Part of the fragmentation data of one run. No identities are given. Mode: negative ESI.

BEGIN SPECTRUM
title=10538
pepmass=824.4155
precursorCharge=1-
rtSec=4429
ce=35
m/z,norm. int.
729.3237,2
746.5463,4
747.5612,7
763.3419,2
780.4509,58
781.4398,100
806.6618,2
807.5455,3
END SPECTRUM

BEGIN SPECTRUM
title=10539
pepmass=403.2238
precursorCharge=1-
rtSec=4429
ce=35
m/z,norm. int.
170.9990,1
247.2399,1
274.3311,1
339.2401,17
357.2403,100
357.8985,3
359.2707,15
375.4577,2
384.7502,2
385.3951,4
END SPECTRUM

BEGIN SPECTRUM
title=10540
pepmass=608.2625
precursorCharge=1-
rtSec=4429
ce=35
m/z,norm. int.
483.7878,38
509.2750,36
512.0528,35
519.0637,55
539.2744,38
562.2604,100
564.3138,41
572.2383,69
576.1664,79
590.3331,69
END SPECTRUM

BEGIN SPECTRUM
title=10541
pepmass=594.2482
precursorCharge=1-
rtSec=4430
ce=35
m/z,norm. int.
400.2009,2
465.3533,2
510.2339,19
518.0732,2
536.4811,2
544.3372,44
550.1669,9
557.8931,3
562.3214,7
576.0754,100
END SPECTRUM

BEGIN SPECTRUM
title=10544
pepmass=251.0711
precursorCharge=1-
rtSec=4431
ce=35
m/z,norm. int.
149.0227,9
179.0478,20
205.8017,10
207.1652,83
208.1652,43
209.2293,22
221.2512,15
223.1929,100
224.1037,13
233.0962,13
END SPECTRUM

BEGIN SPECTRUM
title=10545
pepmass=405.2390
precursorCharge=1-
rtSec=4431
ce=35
m/z,norm. int.
192.0754,12
260.2255,24
286.3023,21
302.3666,11
318.2137,37
329.2963,100
341.2829,26
359.2673,74
361.3185,70
387.3485,12
END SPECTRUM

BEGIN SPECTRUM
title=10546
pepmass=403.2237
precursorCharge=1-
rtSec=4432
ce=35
m/z,norm. int.
249.2260,2
335.7868,1
339.2922,12
341.1942,1
357.3347,100
359.3517,12
385.3227,8
388.3446,1
END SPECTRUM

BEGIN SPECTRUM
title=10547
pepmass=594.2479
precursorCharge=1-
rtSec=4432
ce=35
m/z,norm. int.
510.3094,26
518.4916,4
544.1854,50
544.8358,6
547.4262,2
548.1032,3
550.3062,7
562.3714,5
571.6595,4
576.1995,100
END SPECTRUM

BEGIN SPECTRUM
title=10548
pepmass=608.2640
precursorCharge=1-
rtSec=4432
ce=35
m/z,norm. int.
261.1142,13
454.4261,21
458.2407,13
530.5421,22
545.5190,26
548.5897,17
564.1005,42
565.4132,28
576.2925,100
589.9701,44
END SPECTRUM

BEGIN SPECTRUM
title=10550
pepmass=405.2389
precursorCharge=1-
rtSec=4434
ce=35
m/z,norm. int.
260.2341,16
270.2604,8
286.1959,28
287.2336,8
302.3120,12
318.3057,34
329.2589,100
341.3281,7
359.1833,32
361.3354,70
END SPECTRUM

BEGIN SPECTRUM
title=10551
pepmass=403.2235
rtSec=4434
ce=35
m/z,norm. int.
231.1777,2
339.3680,16
357.2884,100
359.3482,10
367.3829,2
374.7117,2
375.6809,2
381.8260,2
383.0702,1
384.8924,7
END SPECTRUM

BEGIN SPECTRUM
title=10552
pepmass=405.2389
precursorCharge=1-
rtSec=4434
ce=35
m/z,norm. int.
261.2748,14
286.2928,17
303.3050,17
318.1076,21
319.2410,40
329.2380,46
330.2758,100
360.2086,27
361.3307,27
362.3793,83
END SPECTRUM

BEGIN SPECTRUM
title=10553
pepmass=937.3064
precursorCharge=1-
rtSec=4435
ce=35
m/z,norm. int.
799.2859,100
905.3342,2
END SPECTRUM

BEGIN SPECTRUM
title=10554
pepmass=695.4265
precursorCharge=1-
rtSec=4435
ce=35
m/z,norm. int.
343.3766,10
468.9875,10
501.4472,10
557.3430,11
631.0603,100
632.6204,15
635.1386,10
648.9963,25
677.1503,10
681.7044,16
END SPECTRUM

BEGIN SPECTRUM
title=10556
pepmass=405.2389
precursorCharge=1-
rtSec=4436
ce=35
m/z,norm. int.
260.2585,19
270.1940,8
286.2161,26
302.2758,13
318.2623,26
329.2459,100
344.3652,9
359.2101,15
361.2985,62
373.3514,9
END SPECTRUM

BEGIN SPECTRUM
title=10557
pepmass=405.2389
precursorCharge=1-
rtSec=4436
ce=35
m/z,norm. int.
260.2584,9
261.1957,13
286.2123,13
287.3282,27
318.2393,17
319.3149,33
329.3175,38
330.2608,100
361.4167,15
362.3623,68
END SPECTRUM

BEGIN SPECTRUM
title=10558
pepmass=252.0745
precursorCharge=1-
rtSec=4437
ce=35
m/z,norm. int.
128.0518,11
209.1310,74
209.8706,14
216.0578,19
220.0560,62
223.1324,100
224.2568,61
225.1254,28
234.1437,12
234.8721,30
END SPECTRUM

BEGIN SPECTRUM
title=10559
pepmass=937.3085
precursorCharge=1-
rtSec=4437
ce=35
m/z,norm. int.
799.3463,100
893.3963,1
905.1292,1
END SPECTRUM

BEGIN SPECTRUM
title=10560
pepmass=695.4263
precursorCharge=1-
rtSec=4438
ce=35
m/z,norm. int.
380.2541,16
545.2703,11
563.1949,15
565.3217,14
605.4022,11
608.4241,11
631.0750,100
649.2781,21
651.2784,47
659.2823,12
END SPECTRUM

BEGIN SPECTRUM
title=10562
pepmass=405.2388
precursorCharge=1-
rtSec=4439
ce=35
m/z,norm. int.
260.2498,19
286.2971,25
287.3094,12
302.2921,14
318.2440,43
319.3354,19
329.3018,100
330.3118,37
361.3353,75
362.3329,26
END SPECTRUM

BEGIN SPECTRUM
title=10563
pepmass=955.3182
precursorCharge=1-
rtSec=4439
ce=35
m/z,norm. int.
696.4907,1
734.2609,1
803.3137,100
817.0486,8
817.6567,2
863.8318,4
879.1772,1
907.7404,2
937.1475,3
940.3450,2
END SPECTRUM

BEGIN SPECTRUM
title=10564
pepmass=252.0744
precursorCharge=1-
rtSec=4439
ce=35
m/z,norm. int.
124.1068,13
149.0340,22
191.8871,13
207.9692,92
209.1190,52
210.1560,16
216.0184,18
223.0948,100
223.9842,50
233.9606,34
END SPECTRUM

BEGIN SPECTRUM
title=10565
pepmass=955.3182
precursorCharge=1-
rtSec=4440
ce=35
m/z,norm. int.
546.2043,2
583.9526,4
684.2393,10
731.6877,4
803.1847,34
804.2604,100
818.3288,8
912.0093,4
934.3989,3
937.9037,11
END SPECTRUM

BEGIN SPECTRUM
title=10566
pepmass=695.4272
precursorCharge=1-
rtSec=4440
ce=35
m/z,norm. int.
399.3923,17
527.5936,18
597.1912,20
599.6161,16
631.1755,88
649.0818,25
659.0603,100
668.2181,15
671.6102,23
676.9282,30
END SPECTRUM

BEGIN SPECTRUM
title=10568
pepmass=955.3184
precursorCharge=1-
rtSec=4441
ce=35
m/z,norm. int.
713.4378,1
803.2474,100
817.1893,9
895.1608,1
936.3305,1
937.1857,6
END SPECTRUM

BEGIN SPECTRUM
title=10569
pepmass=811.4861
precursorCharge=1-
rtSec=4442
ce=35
m/z,norm. int.
481.2612,33
509.0759,81
673.3567,62
679.7147,30
727.2420,57
748.9315,44
750.6422,48
767.4044,100
775.0799,36
797.7601,69
END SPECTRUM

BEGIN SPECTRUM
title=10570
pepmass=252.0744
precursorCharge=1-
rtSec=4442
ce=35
m/z,norm. int.
166.1546,28
180.0926,25
192.2137,93
208.0788,86
209.1797,77
210.1337,36
222.2729,30
223.1568,39
224.1307,100
225.2268,48
END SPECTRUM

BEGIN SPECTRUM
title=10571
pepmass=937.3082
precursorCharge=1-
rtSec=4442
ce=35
m/z,norm. int.
773.1428,1
799.3748,100
END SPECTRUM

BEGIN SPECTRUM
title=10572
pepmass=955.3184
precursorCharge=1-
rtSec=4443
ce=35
m/z,norm. int.
564.6097,1
570.4105,1
625.7034,2
649.5825,2
683.4815,2
684.3887,1
803.2194,15
804.2417,100
818.5306,7
865.2775,2
END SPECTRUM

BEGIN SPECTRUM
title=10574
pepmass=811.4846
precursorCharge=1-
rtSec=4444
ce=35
m/z,norm. int.
329.2550,55
417.4111,42
538.5751,37
655.3868,36
673.2874,100
749.7946,36
764.9802,46
767.4279,49
789.2917,75
793.0470,91
END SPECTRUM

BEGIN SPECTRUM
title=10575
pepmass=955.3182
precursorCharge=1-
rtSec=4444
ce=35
m/z,norm. int.
594.3806,2
682.9974,4
803.3430,100
817.3010,5
818.2520,1
910.7947,1
937.4340,3
END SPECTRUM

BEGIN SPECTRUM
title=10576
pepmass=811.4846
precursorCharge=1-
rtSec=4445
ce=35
m/z,norm. int.
311.9303,21
454.2829,50
482.0997,99
693.1000,30
721.3584,100
765.9857,23
768.0839,38
770.7375,34
776.3194,37
795.1684,23
END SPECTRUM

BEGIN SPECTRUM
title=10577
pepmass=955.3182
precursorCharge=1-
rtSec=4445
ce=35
m/z,norm. int.
684.3369,4
731.5743,2
777.1390,3
803.4857,37
804.2950,100
817.3588,3
818.4733,6
912.4778,2
937.8432,2
938.4561,3
END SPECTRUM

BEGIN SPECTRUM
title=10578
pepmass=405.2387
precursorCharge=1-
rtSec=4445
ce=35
m/z,norm. int.
287.2658,24
288.3372,20
319.3135,42
320.3363,23
329.2859,25
330.2971,100
331.3073,64
362.2471,68
363.2912,61
389.3694,46
END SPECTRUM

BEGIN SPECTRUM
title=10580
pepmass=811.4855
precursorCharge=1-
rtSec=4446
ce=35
m/z,norm. int.
683.5424,32
721.7664,83
729.0591,43
730.2319,34
749.4912,28
765.4451,42
767.3690,95
773.5738,27
775.7713,26
793.4258,100
END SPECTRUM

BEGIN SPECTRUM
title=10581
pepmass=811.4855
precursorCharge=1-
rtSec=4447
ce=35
m/z,norm. int.
446.3303,35
451.3983,57
454.4466,100
481.9203,69
716.3959,48
719.7401,35
764.2902,53
773.5767,37
775.9128,64
790.2958,48
END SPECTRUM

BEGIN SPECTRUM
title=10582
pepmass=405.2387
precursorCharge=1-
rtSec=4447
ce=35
m/z,norm. int.
261.2276,22
287.2921,26
288.2703,25
319.3177,49
329.3624,33
330.2799,100
331.3868,66
362.2835,73
363.3937,41
389.4536,39
END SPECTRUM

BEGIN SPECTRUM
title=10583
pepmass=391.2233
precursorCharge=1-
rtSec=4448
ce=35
m/z,norm. int.
261.2939,29
272.3208,58
278.2647,30
287.3460,17
298.2315,65
304.2661,100
315.3061,47
330.2833,60
345.0662,19
347.1486,18
END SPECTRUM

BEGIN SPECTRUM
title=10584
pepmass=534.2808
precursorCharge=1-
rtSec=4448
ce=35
m/z,norm. int.
243.2097,22
287.0118,13
340.0501,14
488.4332,17
496.1973,63
497.5082,27
498.1776,100
499.2200,17
507.1516,17
516.2487,14
END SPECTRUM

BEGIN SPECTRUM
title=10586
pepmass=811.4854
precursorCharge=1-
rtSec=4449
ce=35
m/z,norm. int.
411.0918,29
454.1909,65
482.3338,85
591.5380,25
608.9175,24
674.6406,31
738.6183,17
776.0954,100
784.3914,17
794.9704,17
END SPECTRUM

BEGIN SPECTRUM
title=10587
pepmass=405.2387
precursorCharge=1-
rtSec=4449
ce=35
m/z,norm. int.
287.2999,30
288.3060,30
319.2663,41
320.2999,39
329.3036,23
330.3017,100
331.3099,75
362.3510,73
363.4093,72
389.4036,40
END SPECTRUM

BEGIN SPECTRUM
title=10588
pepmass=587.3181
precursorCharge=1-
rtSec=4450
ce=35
m/z,norm. int.
269.1800,23
371.3489,100
432.4236,25
442.1465,28
469.7286,29
474.1821,35
512.1707,38
541.2376,57
543.5795,32
569.3534,57
END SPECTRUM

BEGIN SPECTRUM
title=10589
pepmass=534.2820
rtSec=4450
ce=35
m/z,norm. int.
221.8954,15
405.4594,13
444.4540,15
464.5087,15
488.4028,13
496.1457,43
498.1541,100
499.1688,15
516.4511,34
520.8660,20
END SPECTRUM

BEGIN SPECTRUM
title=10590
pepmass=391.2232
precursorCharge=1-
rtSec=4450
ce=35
m/z,norm. int.
246.2526,21
261.3208,19
272.2108,53
298.2712,69
304.2612,100
315.2087,45
330.3075,49
331.3754,24
345.1030,25
374.2859,19
END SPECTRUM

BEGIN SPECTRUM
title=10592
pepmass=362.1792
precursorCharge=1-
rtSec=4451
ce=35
m/z,norm. int.
284.2845,35
286.1569,24
302.1504,27
316.2589,100
318.3776,37
319.3577,33
328.2943,81
329.3067,61
330.3844,55
344.2637,32
END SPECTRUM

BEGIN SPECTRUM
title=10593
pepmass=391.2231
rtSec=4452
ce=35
m/z,norm. int.
261.3079,25
272.1932,69
287.2937,28
298.2482,66
304.3057,100
315.3079,56
330.2404,68
345.3146,21
347.3195,21
359.2434,24
END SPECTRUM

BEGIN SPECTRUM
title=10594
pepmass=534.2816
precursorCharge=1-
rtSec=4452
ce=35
m/z,norm. int.
299.0341,15
472.3818,40
490.3504,57
496.1173,96
497.2324,30
498.2855,100
499.2399,15
508.3741,20
517.3480,29
519.4882,17
END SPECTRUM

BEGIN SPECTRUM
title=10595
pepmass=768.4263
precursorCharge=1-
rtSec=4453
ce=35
m/z,norm. int.
272.1331,46
436.1194,51
494.2568,36
575.4116,61
616.4561,82
647.8293,73
706.7525,59
722.4860,73
724.5097,100
751.3330,86
END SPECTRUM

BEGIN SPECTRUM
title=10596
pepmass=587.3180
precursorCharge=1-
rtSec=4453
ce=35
m/z,norm. int.
269.1715,36
371.3459,84
405.0021,56
463.5540,63
541.1642,100
543.1996,48
545.3550,57
547.2000,54
549.3994,47
550.3669,39
END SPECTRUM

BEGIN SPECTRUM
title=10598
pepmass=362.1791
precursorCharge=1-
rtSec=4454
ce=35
m/z,norm. int.
120.0102,23
259.2307,21
284.2726,30
316.3035,66
318.0909,41
319.2087,40
328.1654,100
329.2958,35
343.2763,30
344.2652,25
END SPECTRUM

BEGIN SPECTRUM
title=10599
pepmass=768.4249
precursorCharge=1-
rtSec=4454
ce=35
m/z,norm. int.
308.3225,61
360.4147,67
427.2134,45
446.2839,47
546.5696,45
660.4971,72
700.0698,100
724.2737,69
739.7057,71
750.4687,90
END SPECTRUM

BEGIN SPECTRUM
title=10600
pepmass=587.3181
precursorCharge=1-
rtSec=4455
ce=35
m/z,norm. int.
371.2539,78
388.2544,27
458.3224,36
469.4471,25
484.1979,26
503.3282,44
537.8630,24
541.6832,71
569.2987,100
570.5862,24
END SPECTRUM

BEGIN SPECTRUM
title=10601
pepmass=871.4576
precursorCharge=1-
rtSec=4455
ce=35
m/z,norm. int.
427.2137,76
462.3449,65
520.6642,49
742.5259,96
761.5560,100
792.3098,82
816.6329,64
825.2469,46
833.5103,67
853.1744,59
END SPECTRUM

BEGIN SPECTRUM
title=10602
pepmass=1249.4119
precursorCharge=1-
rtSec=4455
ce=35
m/z,norm. int.
947.2574,50
990.2446,13
991.3099,34
1079.3213,18
1083.3923,35
1085.2626,100
1093.4175,13
1110.8302,42
1111.4998,66
1129.3079,13
END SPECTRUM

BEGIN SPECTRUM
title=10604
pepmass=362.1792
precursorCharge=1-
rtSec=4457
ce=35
m/z,norm. int.
273.2660,22
284.3188,28
302.2506,26
316.2244,61
318.2065,44
319.2051,31
328.2183,100
329.3322,21
330.3575,23
344.2889,31
END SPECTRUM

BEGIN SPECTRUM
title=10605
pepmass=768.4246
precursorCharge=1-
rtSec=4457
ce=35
m/z,norm. int.
332.0438,84
426.3849,46
428.1589,58
476.3978,88
517.3236,44
526.2010,100
604.1281,50
655.4243,47
704.5275,44
750.3997,56
END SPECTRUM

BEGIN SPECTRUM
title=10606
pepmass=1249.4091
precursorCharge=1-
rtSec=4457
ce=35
m/z,norm. int.
921.4028,21
947.3683,58
991.3937,42
1083.3435,25
1085.3718,100
1110.8076,42
1111.5010,73
1125.4731,19
1129.2410,15
1205.2106,15
END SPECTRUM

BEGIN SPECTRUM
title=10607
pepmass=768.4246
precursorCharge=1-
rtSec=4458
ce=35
m/z,norm. int.
493.8743,24
545.2240,33
595.4880,29
607.1575,49
616.2102,30
649.1992,39
690.1981,35
709.1783,100
725.6590,24
751.3521,33
END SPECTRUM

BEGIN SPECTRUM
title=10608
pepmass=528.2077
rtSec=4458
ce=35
m/z,norm. int.
211.0952,34
373.1819,69
398.4472,48
415.8281,33
439.1702,37
441.3856,100
447.3918,39
464.6794,64
492.3361,54
510.3602,97
END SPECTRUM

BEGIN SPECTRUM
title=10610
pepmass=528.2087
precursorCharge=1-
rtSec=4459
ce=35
m/z,norm. int.
187.9759,34
286.2835,30
315.1835,40
329.2505,27
373.0219,28
441.3668,100
450.6515,52
465.2815,47
482.1992,32
509.4849,45
END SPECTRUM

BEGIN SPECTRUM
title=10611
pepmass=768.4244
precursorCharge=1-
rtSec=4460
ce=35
m/z,norm. int.
578.0768,48
630.3102,100
681.2205,64
691.4023,49
723.0345,46
732.9854,46
736.2277,46
737.4163,83
742.0076,55
751.3807,64
END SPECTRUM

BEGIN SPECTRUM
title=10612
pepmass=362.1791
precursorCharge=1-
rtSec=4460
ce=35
m/z,norm. int.
143.9581,20
209.0546,24
273.1541,20
274.1876,23
285.1154,38
317.2589,88
319.2828,56
329.2200,100
344.7445,59
345.3644,64
END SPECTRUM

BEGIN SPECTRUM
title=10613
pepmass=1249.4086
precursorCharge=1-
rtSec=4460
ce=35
m/z,norm. int.
921.5469,9
947.3806,41
991.3680,40
1083.4132,13
1084.8665,34
1085.5048,64
1093.3062,13
1110.2700,10
1111.3762,100
1125.3538,24
END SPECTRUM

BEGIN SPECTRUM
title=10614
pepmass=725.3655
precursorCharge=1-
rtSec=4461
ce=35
m/z,norm. int.
396.0231,76
509.0107,74
547.2371,47
625.9646,74
648.4330,36
653.1835,66
678.5195,58
679.3157,36
681.6024,100
707.2800,55
END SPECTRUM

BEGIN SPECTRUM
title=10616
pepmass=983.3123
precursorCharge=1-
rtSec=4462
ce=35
m/z,norm. int.
592.4099,57
618.3375,28
682.2902,48
807.6184,44
811.5798,34
819.2078,47
845.2142,100
863.0775,23
902.1080,26
938.3990,47
END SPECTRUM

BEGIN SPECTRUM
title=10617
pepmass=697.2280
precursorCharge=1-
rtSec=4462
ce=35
m/z,norm. int.
254.1788,10
306.0967,21
395.3004,17
457.3354,11
501.2710,100
519.2651,13
521.3044,59
537.3568,9
653.1711,18
678.9982,13
END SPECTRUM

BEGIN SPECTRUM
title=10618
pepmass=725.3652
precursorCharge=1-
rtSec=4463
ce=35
m/z,norm. int.
306.9689,35
357.2164,27
396.2424,27
472.1252,55
525.2850,47
628.0596,35
628.9907,35
681.3854,33
686.9300,31
707.3878,100
END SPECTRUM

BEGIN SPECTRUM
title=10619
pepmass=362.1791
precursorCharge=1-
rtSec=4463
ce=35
m/z,norm. int.
173.1379,18
275.2362,21
284.1515,17
286.1663,16
311.3834,20
317.1392,72
319.2453,56
320.2775,47
329.2186,81
344.7784,100
END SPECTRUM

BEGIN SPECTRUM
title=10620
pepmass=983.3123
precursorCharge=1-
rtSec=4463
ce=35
m/z,norm. int.
360.2662,55
392.1541,67
574.0597,47
626.2148,55
698.2366,79
794.4082,88
846.5238,52
849.2681,100
902.1882,76
906.3412,55
END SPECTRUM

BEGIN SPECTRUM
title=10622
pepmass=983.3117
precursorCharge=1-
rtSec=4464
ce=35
m/z,norm. int.
615.8561,51
691.4950,35
845.2418,38
906.7992,95
915.1904,35
921.4829,52
939.4985,49
961.1111,51
964.2749,51
966.9105,100
END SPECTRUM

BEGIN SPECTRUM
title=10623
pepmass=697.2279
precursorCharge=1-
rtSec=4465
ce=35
m/z,norm. int.
306.1411,14
341.2406,13
395.2646,18
457.3279,12
489.3849,9
501.2516,100
519.1684,9
521.3274,90
551.2273,15
653.1884,16
END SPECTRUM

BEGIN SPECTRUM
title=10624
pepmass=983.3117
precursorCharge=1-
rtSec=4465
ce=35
m/z,norm. int.
314.2717,96
593.0543,43
659.5319,58
689.5184,46
693.2003,60
798.6896,67
858.3369,73
894.4910,77
940.8300,100
965.1851,68
END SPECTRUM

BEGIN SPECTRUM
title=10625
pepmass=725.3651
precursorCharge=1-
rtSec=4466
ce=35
m/z,norm. int.
230.9954,37
371.2310,37
531.1994,58
591.9241,36
618.4616,43
664.6688,35
679.4393,63
681.4420,46
689.1260,32
707.3399,100
END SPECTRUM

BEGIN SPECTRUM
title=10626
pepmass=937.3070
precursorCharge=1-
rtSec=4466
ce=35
m/z,norm. int.
625.2808,61
626.2531,39
679.2304,10
680.2089,7
773.3052,33
774.3694,22
799.2839,37
800.3446,26
817.2419,100
818.1983,77
END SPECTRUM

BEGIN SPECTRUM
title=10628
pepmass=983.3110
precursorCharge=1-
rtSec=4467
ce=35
m/z,norm. int.
652.4711,18
657.2830,100
731.3005,25
766.2856,34
818.5464,19
888.2761,16
917.7208,28
936.2975,17
964.8833,38
973.1173,25
END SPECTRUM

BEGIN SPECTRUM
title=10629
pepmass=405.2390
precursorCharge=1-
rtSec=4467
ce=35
m/z,norm. int.
192.1078,8
260.3001,19
270.2563,8
286.2691,27
302.3675,12
318.2648,33
329.3054,100
359.2650,25
361.2755,75
373.2831,9
END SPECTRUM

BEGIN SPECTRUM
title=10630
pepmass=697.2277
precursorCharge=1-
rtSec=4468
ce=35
m/z,norm. int.
306.2204,6
341.1771,9
395.2237,14
457.2394,9
489.2825,7
501.2441,100
519.3102,8
521.3234,58
551.4904,6
653.1570,16
END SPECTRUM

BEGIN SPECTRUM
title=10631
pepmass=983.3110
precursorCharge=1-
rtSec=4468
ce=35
m/z,norm. int.
508.4569,63
647.6068,22
661.2957,21
710.2125,100
806.4254,32
845.3265,24
871.6636,30
918.9944,21
939.3528,71
966.4446,44
END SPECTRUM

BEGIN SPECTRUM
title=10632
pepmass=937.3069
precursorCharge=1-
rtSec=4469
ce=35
m/z,norm. int.
625.2709,50
626.2463,54
679.2397,9
680.2290,15
773.2831,17
774.2242,32
799.3068,20
800.3849,25
817.1819,64
818.1679,100
END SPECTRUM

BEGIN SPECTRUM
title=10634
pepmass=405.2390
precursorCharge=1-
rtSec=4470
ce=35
m/z,norm. int.
192.1180,11
260.2556,20
270.2997,10
286.2207,29
302.2992,11
318.3806,34
329.3019,100
344.3829,9
359.3015,35
361.3131,72
END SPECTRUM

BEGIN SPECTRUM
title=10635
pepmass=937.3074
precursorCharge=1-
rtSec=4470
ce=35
m/z,norm. int.
625.2881,68
626.2939,51
679.2612,12
680.2196,10
773.2418,22
774.2937,29
799.3274,25
800.4135,20
817.2144,100
818.2846,97
END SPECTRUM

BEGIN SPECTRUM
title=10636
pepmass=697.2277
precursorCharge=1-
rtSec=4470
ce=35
m/z,norm. int.
272.1935,18
341.2353,25
395.1716,25
501.2371,100
502.2816,61
519.2957,20
521.2966,69
522.2964,40
679.3677,14
680.3143,14
END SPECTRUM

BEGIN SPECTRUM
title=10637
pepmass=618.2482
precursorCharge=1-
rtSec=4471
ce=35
m/z,norm. int.
362.4121,1
448.3251,1
540.2853,15
556.3668,4
574.2324,100
600.2736,43
END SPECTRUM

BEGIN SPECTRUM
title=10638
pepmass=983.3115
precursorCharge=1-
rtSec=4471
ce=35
m/z,norm. int.
306.1407,72
659.5010,29
677.6279,100
834.2689,25
857.6903,27
908.9994,63
924.2841,54
927.2598,27
955.7651,20
957.8158,18
END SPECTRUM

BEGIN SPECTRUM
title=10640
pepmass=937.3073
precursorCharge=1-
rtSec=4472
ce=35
m/z,norm. int.
487.2554,3
515.2878,3
609.1889,4
625.2935,60
635.3013,3
653.2464,5
679.3532,10
773.3508,28
799.2111,17
817.2023,100
END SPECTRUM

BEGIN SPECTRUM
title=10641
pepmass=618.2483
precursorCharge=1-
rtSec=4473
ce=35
m/z,norm. int.
362.2574,2
540.2643,16
556.2626,3
574.2358,100
600.3967,43
END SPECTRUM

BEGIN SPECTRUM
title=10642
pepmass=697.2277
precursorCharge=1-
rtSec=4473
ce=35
m/z,norm. int.
272.1925,15
341.1140,12
395.2875,22
501.2044,100
502.2264,48
519.1544,17
521.2219,48
522.3123,20
551.2837,11
653.2879,10
END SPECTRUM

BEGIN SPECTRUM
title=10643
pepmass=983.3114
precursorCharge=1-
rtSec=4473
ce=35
m/z,norm. int.
505.5273,75
686.3705,66
807.0195,76
836.3909,41
852.3381,54
857.3778,41
911.4720,45
956.2148,57
962.2966,100
966.3442,54
END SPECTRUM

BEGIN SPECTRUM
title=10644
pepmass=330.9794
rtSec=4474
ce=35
m/z,norm. int.
181.0301,15
223.0922,3
234.9524,9
280.9395,3
285.0633,20
287.2480,5
302.1777,6
312.2773,10
313.3619,100
314.2130,8
END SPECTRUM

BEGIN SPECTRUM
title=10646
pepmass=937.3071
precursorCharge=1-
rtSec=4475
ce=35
m/z,norm. int.
461.2441,4
487.2575,3
515.2990,3
609.3301,3
625.2668,66
653.2374,5
679.2211,10
773.2714,25
799.3273,16
817.2636,100
END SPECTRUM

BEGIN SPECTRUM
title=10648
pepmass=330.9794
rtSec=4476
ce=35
m/z,norm. int.
118.9179,3
181.0003,14
234.9268,5
271.1941,6
284.9772,21
289.3175,3
303.0546,5
310.9766,2
312.3085,6
313.3687,100
END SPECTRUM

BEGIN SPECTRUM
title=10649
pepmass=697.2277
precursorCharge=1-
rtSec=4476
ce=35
m/z,norm. int.
254.0987,13
272.1802,15
395.2911,17
489.2336,16
501.2043,100
502.2205,51
521.1867,64
522.2217,36
653.2187,11
680.4310,17
END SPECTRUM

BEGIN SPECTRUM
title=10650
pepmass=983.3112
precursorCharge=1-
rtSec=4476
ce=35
m/z,norm. int.
666.1763,90
677.3984,73
793.3387,47
803.4091,100
806.2488,63
835.3068,60
865.6753,62
922.2806,52
955.6204,64
967.2444,100
END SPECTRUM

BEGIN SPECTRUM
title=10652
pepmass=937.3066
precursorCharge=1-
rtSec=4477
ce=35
m/z,norm. int.
461.3113,4
487.2600,4
609.3301,5
625.3128,63
653.0864,6
679.3599,11
745.2308,3
773.2765,26
799.3320,13
817.1839,100
END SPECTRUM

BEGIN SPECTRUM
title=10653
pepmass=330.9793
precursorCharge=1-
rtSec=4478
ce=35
m/z,norm. int.
180.8971,22
204.0321,3
234.9751,12
250.1328,3
259.1133,2
285.1064,26
285.8679,2
291.0951,2
296.7854,4
313.2809,100
END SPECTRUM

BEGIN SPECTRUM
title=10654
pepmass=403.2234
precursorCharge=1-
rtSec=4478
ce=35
m/z,norm. int.
181.0910,2
194.0096,2
273.0226,1
339.3644,22
357.2950,100
359.1077,10
359.8443,2
385.4127,9
388.2362,3
389.1764,2
END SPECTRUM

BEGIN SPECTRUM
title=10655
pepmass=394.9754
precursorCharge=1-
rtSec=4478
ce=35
m/z,norm. int.
331.0635,100
END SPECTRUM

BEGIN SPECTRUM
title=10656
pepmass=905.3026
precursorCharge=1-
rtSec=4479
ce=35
m/z,norm. int.
353.2427,5
409.1560,1
515.2805,2
693.3270,1
711.1174,2
761.5756,1
769.1564,2
869.4030,2
875.2420,57
887.3461,100
END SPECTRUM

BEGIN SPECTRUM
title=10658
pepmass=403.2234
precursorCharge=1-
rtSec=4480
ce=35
m/z,norm. int.
219.1222,3
303.3026,2
339.3482,28
341.2296,3
357.3111,100
358.7371,6
359.4180,14
373.0475,4
375.1862,5
385.2588,21
END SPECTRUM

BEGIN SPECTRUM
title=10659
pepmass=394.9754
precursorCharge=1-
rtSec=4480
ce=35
m/z,norm. int.
331.0504,100
END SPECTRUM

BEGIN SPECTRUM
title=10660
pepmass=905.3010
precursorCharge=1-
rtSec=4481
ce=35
m/z,norm. int.
353.2430,5
409.3253,1
515.3959,4
531.2074,2
711.1033,2
729.3312,1
857.1274,2
860.7914,1
875.2666,53
887.2180,100
END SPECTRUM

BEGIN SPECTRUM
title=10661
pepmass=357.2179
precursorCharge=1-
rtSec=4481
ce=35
m/z,norm. int.
160.1051,8
186.0556,9
188.0239,100
205.1681,13
231.1406,9
298.2413,11
312.3769,12
314.2623,31
339.2745,84
340.2787,99
END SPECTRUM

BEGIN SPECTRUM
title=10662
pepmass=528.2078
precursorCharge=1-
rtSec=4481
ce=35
m/z,norm. int.
175.0543,100
255.1116,27
280.1986,32
298.2812,32
454.3563,34
481.3200,38
484.5212,27
492.4681,30
493.2885,37
509.6768,87
END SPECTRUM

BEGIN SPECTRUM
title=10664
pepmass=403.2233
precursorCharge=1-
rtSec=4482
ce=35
m/z,norm. int.
258.2255,1
303.1786,1
317.2392,2
339.2969,14
357.2807,100
358.4427,1
359.3481,6
374.8499,2
385.2015,4
END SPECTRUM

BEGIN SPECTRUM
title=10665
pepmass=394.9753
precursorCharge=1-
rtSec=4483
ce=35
m/z,norm. int.
331.0083,100
END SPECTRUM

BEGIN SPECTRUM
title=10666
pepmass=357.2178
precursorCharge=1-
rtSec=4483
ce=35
m/z,norm. int.
160.0185,7
186.0754,6
188.0564,78
205.1929,12
296.3609,11
298.1884,12
312.3476,12
314.3035,26
339.2720,83
340.2505,100
END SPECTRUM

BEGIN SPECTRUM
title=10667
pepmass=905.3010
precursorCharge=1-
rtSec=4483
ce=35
m/z,norm. int.
353.1833,6
503.1926,1
515.2914,5
531.1541,1
711.2691,2
729.1445,2
875.3525,57
887.2122,100
END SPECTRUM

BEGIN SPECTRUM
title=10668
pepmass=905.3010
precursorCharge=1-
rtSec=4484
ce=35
m/z,norm. int.
353.1753,3
355.2353,1
409.3415,2
515.3191,2
516.3547,2
629.8410,3
875.5284,17
876.3748,35
887.2413,24
888.3372,100
END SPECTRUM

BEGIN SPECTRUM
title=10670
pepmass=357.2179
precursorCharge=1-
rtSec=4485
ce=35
m/z,norm. int.
186.0212,7
188.0146,98
205.1236,12
230.9989,9
296.3126,10
298.2868,13
312.2530,14
314.2919,30
339.3126,83
340.2979,100
END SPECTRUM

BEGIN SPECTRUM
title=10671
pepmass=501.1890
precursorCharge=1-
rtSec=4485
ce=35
m/z,norm. int.
174.9392,100
289.2922,26
299.2685,8
317.2944,4
329.2812,17
371.2011,3
373.1343,5
432.9724,3
455.3864,3
469.1134,3
END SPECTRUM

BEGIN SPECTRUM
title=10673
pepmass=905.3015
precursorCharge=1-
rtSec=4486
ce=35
m/z,norm. int.
353.1712,6
354.1981,2
410.2036,1
515.2651,3
516.2306,2
711.7946,1
875.3747,20
876.4225,42
887.2717,46
888.2789,100
END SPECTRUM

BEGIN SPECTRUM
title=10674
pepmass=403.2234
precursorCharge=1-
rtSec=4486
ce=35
m/z,norm. int.
205.0218,4
250.1971,4
291.3544,6
298.3090,4
332.0963,5
336.7387,6
340.3983,8
358.2084,100
375.9837,8
386.2842,11
END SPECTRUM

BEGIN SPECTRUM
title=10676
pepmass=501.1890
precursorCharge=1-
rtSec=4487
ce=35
m/z,norm. int.
174.9582,100
289.3275,23
299.3657,6
329.2918,16
347.3245,2
353.2544,2
373.0203,6
407.0762,3
433.1841,3
469.1343,4
END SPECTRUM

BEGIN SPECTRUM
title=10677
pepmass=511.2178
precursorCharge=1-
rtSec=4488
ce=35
m/z,norm. int.
209.0424,36
308.2136,37
359.3472,43
415.1844,41
435.1512,38
449.5377,26
466.9186,100
467.5554,28
468.2510,27
493.1529,98
END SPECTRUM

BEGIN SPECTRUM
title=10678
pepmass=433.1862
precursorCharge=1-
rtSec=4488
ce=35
m/z,norm. int.
158.9398,12
306.2578,8
357.3110,58
371.1322,10
373.0935,10
373.9128,10
387.2735,16
389.3632,100
401.3322,9
415.3818,27
END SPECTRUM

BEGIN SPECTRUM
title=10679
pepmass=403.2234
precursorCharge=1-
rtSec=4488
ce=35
m/z,norm. int.
325.1124,3
328.1639,3
358.0893,100
360.1461,23
360.7531,3
376.0157,4
385.7141,13
386.6529,6
387.3319,3
390.2177,5
END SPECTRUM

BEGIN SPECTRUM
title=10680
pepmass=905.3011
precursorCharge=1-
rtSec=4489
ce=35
m/z,norm. int.
353.1832,4
409.1631,3
515.1812,5
531.6244,2
712.4197,3
729.0346,2
875.3389,50
876.3597,37
887.1993,100
888.3569,92
END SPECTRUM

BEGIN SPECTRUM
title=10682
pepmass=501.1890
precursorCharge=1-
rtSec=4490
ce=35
m/z,norm. int.
174.9547,100
283.1602,2
289.2833,25
299.2274,5
317.1162,4
327.3031,2
329.2729,11
372.9442,5
432.8338,4
469.0611,2
END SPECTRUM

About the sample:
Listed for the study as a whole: Petroselinum crispum, blank sample
MS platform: LTQ-FT (Thermo Fisher Scientific)
Run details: cultivar: Paramount; organism: Petroselinum crispum; tissue: root; treatment: cultivation shelf grown
Dataset: LC-MS analysis of parsley
